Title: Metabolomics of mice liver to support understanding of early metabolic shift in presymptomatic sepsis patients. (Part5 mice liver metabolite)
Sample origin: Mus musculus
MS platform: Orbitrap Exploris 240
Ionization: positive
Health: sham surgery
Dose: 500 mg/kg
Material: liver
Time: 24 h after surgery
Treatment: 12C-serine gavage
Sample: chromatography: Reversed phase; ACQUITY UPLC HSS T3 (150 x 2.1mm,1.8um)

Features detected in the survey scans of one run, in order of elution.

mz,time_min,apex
683.294,9.20,1.7e5
250.178,9.20,1.5e5
705.682,9.20,1.5e5
787.927,9.21,1.4e6
746.562,9.21,1.4e6
291.253,9.21,1.2e6
709.235,9.21,1.0e6
308.280,9.21,5.6e5
352.306,9.21,5.4e5
335.279,9.21,5.2e5
709.084,9.21,5.1e5
791.032,9.21,4.5e5
837.504,9.21,3.6e5
440.358,9.21,2.6e5
790.315,9.21,2.5e5
708.484,9.21,2.2e5
789.536,9.21,2.0e5
705.883,9.21,1.9e5
273.185,9.22,1.4e6
789.203,9.22,6.6e5
886.477,9.22,5.5e5
830.154,9.22,3.8e5
789.147,9.22,3.8e5
396.332,9.22,3.7e5
710.433,9.22,3.7e5
788.038,9.23,1.3e6
834.333,9.23,9.6e5
788.205,9.23,7.5e5
834.452,9.23,7.0e5
742.929,9.23,5.9e5
789.090,9.23,5.3e5
886.166,9.23,5.2e5
834.097,9.23,5.0e5
747.877,9.23,3.9e5
886.602,9.23,3.8e5
712.080,9.23,3.5e5
745.716,9.23,3.1e5
830.096,9.23,2.8e5
746.930,9.23,2.6e5
785.260,9.23,2.5e5
711.730,9.23,2.0e5
746.669,9.24,1.7e6
746.510,9.24,1.7e6
787.982,9.24,1.5e6
746.615,9.24,1.3e6
709.335,9.24,9.9e5
709.185,9.24,9.6e5
709.285,9.24,9.5e5
709.134,9.24,9.0e5
710.383,9.24,6.6e5
749.452,9.24,6.3e5
675.558,9.24,5.9e5
675.700,9.24,5.4e5
837.622,9.24,5.1e5
742.825,9.24,4.8e5
787.702,9.24,4.6e5
830.034,9.24,4.5e5
709.584,9.24,4.1e5
789.258,9.24,4.1e5
746.983,9.24,4.1e5
789.316,9.24,4.0e5
886.540,9.24,3.7e5
742.877,9.24,3.5e5
749.296,9.24,3.4e5
830.214,9.24,3.4e5
745.664,9.24,2.8e5
790.756,9.24,2.8e5
789.371,9.24,2.7e5
675.796,9.24,2.7e5
837.387,9.24,2.7e5
787.088,9.24,2.5e5
749.717,9.24,2.5e5
830.332,9.24,2.3e5
394.280,9.25,1.2e6
886.291,9.25,9.8e5
834.158,9.25,9.1e5
746.721,9.25,8.8e5
746.773,9.25,8.2e5
709.435,9.25,6.8e5
746.352,9.25,6.5e5
709.485,9.25,6.4e5
746.826,9.25,6.0e5
749.400,9.25,5.9e5
834.039,9.25,5.0e5
788.260,9.25,4.9e5
675.509,9.25,4.9e5
945.242,9.25,4.2e5
323.200,9.25,4.2e5
415.210,9.25,3.9e5
745.612,9.25,3.8e5
301.218,9.25,3.2e5
746.245,9.25,3.2e5
945.176,9.25,3.0e5
742.980,9.25,2.9e5
711.833,9.25,2.7e5
881.852,9.25,2.3e5
87.078,9.25,2.3e5
711.983,9.25,2.3e5
788.093,9.27,1.6e6
292.248,9.27,1.4e6
746.457,9.27,1.3e6
465.249,9.27,1.1e6
834.215,9.27,1.1e6
787.815,9.27,8.9e5
363.311,9.27,6.9e5
886.416,9.27,6.7e5
746.879,9.27,5.9e5
742.666,9.27,4.8e5
318.244,9.27,4.5e5
579.404,9.27,4.4e5
95.085,9.27,4.2e5
835.450,9.27,3.9e5
109.101,9.27,3.9e5
710.584,9.27,3.6e5
790.921,9.27,3.5e5
742.614,9.27,3.4e5
201.185,9.27,3.3e5
503.205,9.27,3.2e5
637.468,9.27,2.9e5
372.347,9.27,2.6e5
705.782,9.27,2.4e5
306.264,9.27,2.3e5
787.871,9.28,1.2e6
886.353,9.28,1.0e6
487.231,9.28,9.9e5
834.392,9.28,9.0e5
834.510,9.28,6.7e5
834.569,9.28,6.0e5
790.979,9.28,4.2e5
790.867,9.28,4.0e5
705.633,9.28,3.7e5
310.238,9.28,3.6e5
385.292,9.28,3.5e5
784.035,9.28,3.5e5
945.311,9.28,3.5e5
834.628,9.28,3.3e5
784.147,9.28,2.8e5
790.810,9.28,2.3e5
750.452,9.28,2.1e5
834.274,9.29,1.2e6
268.227,9.29,9.2e5
191.179,9.29,8.1e5
675.606,9.29,4.6e5
233.190,9.29,3.0e5
705.532,9.29,2.7e5
789.038,9.29,2.7e5
788.481,9.29,2.1e5
710.483,9.30,4.4e5
886.665,9.30,3.5e5
373.306,9.31,6.1e5
789.093,9.31,3.8e5
837.446,9.31,3.7e5
429.319,9.35,6.9e5
531.258,9.35,6.0e5
387.274,9.35,5.5e5
749.504,9.36,1.9e5
503.822,9.37,1.1e6
542.324,9.37,2.6e5
247.227,9.39,4.4e5
253.216,9.40,1.9e5
388.278,9.40,1.6e5
390.358,9.41,4.9e5
548.346,9.42,1.6e6
405.285,9.42,8.2e5
739.605,9.42,5.3e5
271.190,9.42,4.6e5
293.172,9.42,2.6e5
623.453,9.42,1.8e5
709.234,9.42,1.5e5
397.271,9.43,1.3e6
267.268,9.43,2.9e5
473.345,9.43,2.1e5
741.458,9.43,2.1e5
413.251,9.43,1.5e5
349.181,9.43,1.4e5
719.446,9.44,2.7e5
402.338,9.44,2.6e5
308.279,9.44,2.0e5
371.327,9.45,1.1e6
518.324,9.45,4.9e5
697.433,9.45,4.3e5
344.226,9.45,3.2e5
393.309,9.46,2.2e5
364.227,9.46,2.0e5
653.406,9.47,9.0e5
675.419,9.47,7.5e5
592.373,9.48,1.4e6
615.456,9.48,2.4e5
115.039,9.48,1.6e5
631.393,9.49,1.1e6
601.440,9.49,1.5e5
609.380,9.51,1.5e6
258.243,9.52,9.4e5
199.180,9.52,2.4e5
660.489,9.52,1.7e5
587.366,9.53,1.6e6
556.442,9.54,1.4e6
636.399,9.54,1.1e6
572.436,9.54,2.8e5
264.253,9.54,2.3e5
616.462,9.54,2.2e5
107.070,9.55,1.1e6
425.215,9.55,9.6e5
329.159,9.55,8.5e5
269.209,9.55,2.8e5
361.222,9.55,2.0e5
282.279,9.55,1.4e5
484.385,9.56,3.7e5
528.411,9.56,2.4e5
280.225,9.56,2.4e5
680.425,9.57,8.4e5
600.468,9.57,6.0e5
440.358,9.57,3.9e5
291.253,9.58,1.1e6
494.324,9.58,5.8e5
308.280,9.58,4.4e5
396.332,9.58,4.0e5
335.279,9.58,3.4e5
352.306,9.58,3.3e5
284.331,9.59,6.3e5
330.337,9.60,6.3e5
724.452,9.60,4.8e5
936.568,9.60,4.6e5
408.253,9.60,1.5e5
285.206,9.62,1.6e6
455.288,9.62,1.1e6
892.542,9.62,8.2e5
433.274,9.62,4.4e5
341.172,9.62,2.3e5
644.494,9.62,2.3e5
579.427,9.62,1.8e5
298.274,9.62,1.5e5
250.178,9.63,2.3e5
768.478,9.63,1.7e5
848.516,9.64,1.1e6
320.243,9.65,1.6e5
241.216,9.65,1.5e5
804.490,9.66,1.4e6
422.311,9.66,1.1e6
405.285,9.66,9.3e5
375.290,9.66,4.7e5
387.274,9.66,2.5e5
452.280,9.66,2.1e5
760.463,9.67,1.4e6
217.143,9.68,1.7e6
203.128,9.68,1.6e6
716.437,9.68,1.3e6
185.117,9.68,9.3e5
231.159,9.68,7.9e5
397.304,9.68,4.0e5
593.442,9.68,2.8e5
325.178,9.68,2.6e5
139.112,9.68,2.0e5
199.133,9.68,1.8e5
540.332,9.69,3.4e5
294.920,9.69,2.6e5
672.411,9.70,1.0e6
628.385,9.71,7.4e5
318.264,9.73,5.3e5
289.228,9.73,3.1e5
441.330,9.73,1.7e5
372.347,9.74,4.5e5
496.306,9.74,2.3e5
177.112,9.74,1.7e5
557.414,9.74,1.4e5
584.358,9.75,5.0e5
444.362,9.75,4.4e5
394.329,9.75,3.1e5
449.318,9.75,1.6e5
343.295,9.78,2.0e5
267.194,9.79,1.6e5
406.120,9.80,2.5e5
227.201,9.81,3.2e5
209.190,9.82,1.6e5
214.217,9.86,2.6e5
383.141,9.86,1.7e5
571.429,9.88,2.3e5
301.237,9.88,1.6e5
343.332,9.90,6.9e5
87.077,9.91,2.5e5
289.237,9.91,1.6e5
253.216,9.93,1.7e5
285.242,9.96,3.0e5
243.195,9.96,1.6e5
590.322,9.98,2.9e5
223.064,9.98,2.4e5
570.421,9.98,1.8e5
329.211,9.98,1.6e5
463.131,9.99,1.2e6
480.157,9.99,3.6e5
371.101,9.99,3.4e5
445.120,9.99,2.9e5
297.082,9.99,2.8e5
167.055,9.99,1.5e5
446.121,9.99,1.4e5
566.322,10.02,6.6e5
358.241,10.02,1.6e5
542.322,10.03,1.2e6
294.240,10.04,2.8e5
332.251,10.04,2.2e5
367.251,10.04,2.0e5
272.258,10.05,1.3e6
353.230,10.05,3.4e5
549.416,10.12,2.1e5
360.363,10.14,1.6e5
228.232,10.15,9.4e5
87.083,10.16,4.1e5
250.214,10.16,1.7e5
313.274,10.20,4.7e5
299.258,10.21,7.4e5
281.247,10.22,1.5e5
320.316,10.25,1.8e5
303.289,10.25,1.6e5
261.242,10.26,5.7e5
568.340,10.27,4.5e5
363.172,10.28,7.6e5
385.154,10.28,4.5e5
194.115,10.29,4.7e5
305.269,10.29,1.7e5
527.403,10.29,1.6e5
283.263,10.31,4.0e5
325.235,10.31,1.4e5
326.269,10.32,1.7e5
544.340,10.34,5.3e5
370.295,10.34,2.4e5
87.084,10.34,2.1e5
115.039,10.39,1.5e5
520.340,10.40,9.2e5
570.356,10.40,1.8e5
364.342,10.45,4.9e5
444.299,10.45,3.2e5
449.255,10.45,2.5e5
487.210,10.45,1.8e5
347.315,10.45,1.5e5
471.236,10.46,4.3e5
371.101,10.47,4.7e5
470.812,10.50,1.6e5
228.232,10.51,3.9e5
688.521,10.54,3.0e5
87.084,10.54,2.0e5
314.269,10.54,1.8e5
601.471,10.58,1.6e5
279.232,10.58,1.6e5
488.325,10.59,7.0e5
408.368,10.59,6.0e5
515.263,10.59,2.9e5
493.281,10.59,2.3e5
556.442,10.60,5.6e5
379.238,10.60,5.0e5
250.086,10.60,3.2e5
546.355,10.61,1.3e6
362.211,10.61,1.9e5
241.216,10.61,1.8e5
512.416,10.62,5.7e5
172.133,10.65,8.8e5
303.253,10.65,8.5e5
285.242,10.65,7.9e5
194.115,10.65,7.3e5
188.128,10.65,2.9e5
173.117,10.65,2.5e5
341.209,10.65,2.1e5
732.547,10.70,2.3e5
532.351,10.71,7.1e5
452.395,10.71,6.9e5
727.450,10.71,2.1e5
261.221,10.71,1.9e5
401.337,10.73,1.8e5
705.437,10.74,3.0e5
644.494,10.75,4.4e5
683.424,10.77,3.7e5
600.468,10.78,5.2e5
661.411,10.79,5.0e5
368.425,10.81,3.5e5
662.414,10.81,2.0e5
557.445,10.81,2.0e5
639.398,10.82,5.7e5
576.378,10.82,3.1e5
513.418,10.82,2.0e5
496.421,10.83,6.8e5
617.385,10.84,7.8e5
468.389,10.85,5.1e5
485.356,10.86,1.7e5
595.372,10.88,8.6e5
336.326,10.88,3.2e5
424.364,10.89,3.8e5
463.342,10.89,2.0e5
380.337,10.89,1.5e5
573.358,10.92,9.2e5
441.329,10.92,1.7e5
540.447,10.94,3.9e5
620.404,10.94,2.0e5
551.345,10.95,9.4e5
399.358,10.95,4.8e5
529.332,10.98,7.4e5
584.437,10.98,2.4e5
776.573,10.98,1.5e5
732.547,11.01,3.5e5
87.082,11.02,5.3e5
699.267,11.02,3.0e5
664.429,11.02,1.6e5
